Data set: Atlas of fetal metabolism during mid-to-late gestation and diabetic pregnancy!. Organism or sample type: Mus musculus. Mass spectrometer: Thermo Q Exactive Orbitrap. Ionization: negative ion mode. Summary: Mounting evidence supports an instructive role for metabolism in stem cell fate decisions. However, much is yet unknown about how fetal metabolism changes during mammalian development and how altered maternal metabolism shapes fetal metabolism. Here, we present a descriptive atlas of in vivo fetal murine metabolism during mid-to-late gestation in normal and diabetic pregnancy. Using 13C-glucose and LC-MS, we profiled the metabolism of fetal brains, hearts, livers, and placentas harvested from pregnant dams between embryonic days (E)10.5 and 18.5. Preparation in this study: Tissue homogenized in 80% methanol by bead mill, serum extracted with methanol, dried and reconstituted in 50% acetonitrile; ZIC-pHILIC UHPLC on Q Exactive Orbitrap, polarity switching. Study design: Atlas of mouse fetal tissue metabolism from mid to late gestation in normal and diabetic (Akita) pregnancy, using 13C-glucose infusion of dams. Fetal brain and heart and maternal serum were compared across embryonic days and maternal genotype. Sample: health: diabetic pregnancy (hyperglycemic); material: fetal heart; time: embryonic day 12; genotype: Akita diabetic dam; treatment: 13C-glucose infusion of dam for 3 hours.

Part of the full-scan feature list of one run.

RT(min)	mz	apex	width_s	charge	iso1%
9.54	294.905	2.0e4	17	-	-
9.54	127.075	1.5e4	46	-	-
9.54	118.050	1.3e4	51	-	-
9.60	304.991	1.5e5	20	-	-
9.60	423.022	6.8e4	17	-	-
9.60	411.995	6.3e4	20	-	-
9.60	326.973	5.0e4	16	-	-
9.60	356.954	4.9e4	13	-	-
9.60	663.024	3.2e4	16	-	-
9.60	426.913	2.9e4	17	-	-
9.60	212.019	2.8e4	17	-	-
9.60	221.030	2.6e4	50	-	-
9.60	207.024	2.3e4	16	-	-
9.60	206.982	2.3e4	16	-	-
9.60	178.902	2.2e4	54	-	-
9.60	381.203	1.4e4	17	-	-
9.65	570.063	1.9e5	20	-	-
9.65	258.978	1.2e5	20	-	-
9.65	282.020	1.2e5	20	2	42
9.65	289.115	1.1e5	16	-	-
9.65	415.036	1.1e5	20	-	-
9.65	391.025	9.3e4	27	-	-
9.65	361.008	8.7e4	16	-	-
9.65	252.018	8.3e4	27	-	-
9.65	346.947	7.6e4	27	-	-
9.65	328.937	5.5e4	23	-	-
9.65	587.029	4.6e4	13	-	-
9.65	685.006	4.4e4	13	-	-
9.65	128.984	4.3e4	20	-	-
9.65	304.982	4.0e4	23	-	-
9.65	280.981	3.7e4	20	-	-
9.65	242.034	3.7e4	16	-	-
9.65	285.030	3.4e4	16	-	-
9.65	283.023	3.1e4	13	-	-
9.65	283.525	3.1e4	16	-	-
9.65	387.092	2.4e4	13	-	-
9.65	374.076	2.3e4	20	-	-
9.70	181.013	2.2e5	23	-	-
9.70	625.945	1.5e5	26	-	-
9.70	293.969	1.4e5	20	-	-
